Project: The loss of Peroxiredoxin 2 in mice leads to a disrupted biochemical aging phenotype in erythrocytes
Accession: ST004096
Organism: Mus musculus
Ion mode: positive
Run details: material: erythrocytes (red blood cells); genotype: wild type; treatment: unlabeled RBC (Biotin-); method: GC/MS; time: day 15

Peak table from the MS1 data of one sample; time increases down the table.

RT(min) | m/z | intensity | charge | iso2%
15.16 | 130.8 | 7.4e4 | - | -
15.16 | 176.5 | 6.7e4 | - | -
15.17 | 95.5 | 1.1e5 | - | -
15.17 | 134.8 | 6.7e4 | - | -
15.17 | 69.1 | 6.6e4 | - | -
15.18 | 72.1 | 1.3e5 | - | -
15.18 | 192.1 | 1.1e5 | - | -
15.18 | 279.8 | 8.0e4 | - | -
15.18 | 95.1 | 5.9e4 | - | -
15.18 | 343.1 | 1.6e5 | 1 | -
15.18 | 177.1 | 1.1e5 | - | -
15.18 | 135.1 | 9.7e4 | - | -
15.18 | 204.1 | 5.9e4 | - | -
15.19 | 117.0 | 6.4e4 | - | -
15.19 | 249.0 | 9.4e4 | - | -
15.20 | 251.1 | 7.9e4 | - | -
15.20 | 326.1 | 7.6e4 | - | -
15.20 | 146.4 | 7.7e4 | - | -
15.20 | 176.4 | 6.8e4 | - | -
15.20 | 342.5 | 1.1e5 | - | -
15.20 | 59.1 | 9.2e4 | - | -
15.21 | 118.9 | 9.9e4 | - | -
15.21 | 414.9 | 7.3e4 | - | -
15.21 | 253.0 | 6.2e4 | - | -
15.22 | 429.1 | 1.8e5 | - | -
15.22 | 415.2 | 1.2e5 | - | -
15.22 | 55.1 | 7.9e4 | - | -
15.22 | 72.3 | 2.2e5 | - | -
15.22 | 249.2 | 1.1e5 | - | -
15.22 | 251.0 | 6.6e4 | - | -
15.23 | 325.9 | 8.8e4 | - | -
15.23 | 120.5 | 6.2e4 | - | -
15.23 | 269.1 | 6.5e4 | - | -
15.24 | 118.9 | 9.2e4 | - | -
15.24 | 253.1 | 8.2e4 | - | -
15.24 | 129.0 | 6.7e4 | - | -
15.24 | 356.2 | 5.8e4 | - | -
15.24 | 163.1 | 8.9e4 | - | -
15.24 | 93.0 | 5.8e4 | - | -
15.25 | 104.9 | 7.5e4 | - | -
15.25 | 210.2 | 9.8e4 | - | -
15.25 | 428.8 | 7.4e4 | - | -
15.25 | 354.5 | 6.5e4 | - | -
15.26 | 205.8 | 1.4e5 | - | -
15.26 | 190.2 | 8.3e4 | - | -
15.26 | 145.2 | 6.7e4 | - | -
15.26 | 223.1 | 6.3e4 | - | -
15.26 | 149.1 | 1.1e5 | - | -
15.27 | 146.6 | 1.3e5 | - | -
15.27 | 340.2 | 7.0e4 | - | -
15.27 | 417.0 | 6.1e4 | - | -
15.27 | 132.4 | 8.2e4 | - | -
15.27 | 179.1 | 6.7e4 | - | -
15.28 | 103.1 | 6.7e4 | - | -
15.28 | 279.0 | 6.0e4 | - | -
15.28 | 313.1 | 6.0e4 | - | -
15.28 | 205.4 | 1.5e5 | - | -
15.28 | 210.1 | 9.9e4 | - | -
15.29 | 204.5 | 1.2e5 | - | -
15.29 | 280.2 | 1.1e5 | - | -
15.29 | 355.3 | 1.0e5 | - | -
15.29 | 97.1 | 5.8e4 | - | -
15.30 | 503.2 | 5.8e4 | 1 | -
15.30 | 251.2 | 6.7e4 | - | -
15.30 | 269.1 | 6.4e4 | - | -
15.30 | 338.3 | 6.3e4 | - | -
15.30 | 96.8 | 7.3e4 | - | -
15.30 | 266.1 | 7.1e4 | - | -
15.30 | 176.1 | 6.1e4 | - | -
15.31 | 133.2 | 1.4e5 | - | -
15.31 | 66.0 | 6.4e4 | - | -
15.31 | 146.2 | 8.5e4 | - | -
15.32 | 415.2 | 9.1e4 | - | -
15.32 | 117.2 | 6.8e4 | - | -
15.33 | 72.4 | 2.0e5 | - | -
15.33 | 119.1 | 7.0e4 | - | -
15.33 | 133.5 | 6.7e4 | - | -
15.33 | 132.0 | 6.4e4 | - | -
15.33 | 97.2 | 6.6e4 | - | -
15.34 | 131.2 | 8.8e4 | - | -
15.34 | 280.4 | 1.4e5 | - | -
15.35 | 132.5 | 1.0e5 | - | -
15.35 | 71.7 | 1.0e5 | - | -
15.35 | 220.7 | 9.8e4 | - | -
15.35 | 326.8 | 9.4e4 | 1 | -
15.35 | 102.9 | 7.0e4 | - | -
15.36 | 205.0 | 1.2e5 | - | -
15.36 | 203.7 | 6.1e4 | - | -
15.37 | 117.2 | 6.1e4 | - | -
15.37 | 131.0 | 6.0e4 | - | -
15.37 | 251.0 | 6.4e4 | - | -
15.38 | 265.3 | 9.5e4 | - | -
15.38 | 194.1 | 6.7e4 | - | -
15.39 | 72.2 | 1.7e5 | - | -
15.39 | 203.3 | 7.3e4 | - | -
15.39 | 149.1 | 9.2e4 | - | -
15.39 | 415.1 | 6.6e4 | - | -
15.39 | 129.3 | 6.4e4 | - | -
15.40 | 327.1 | 1.4e5 | - | -
15.40 | 354.8 | 1.1e5 | - | -
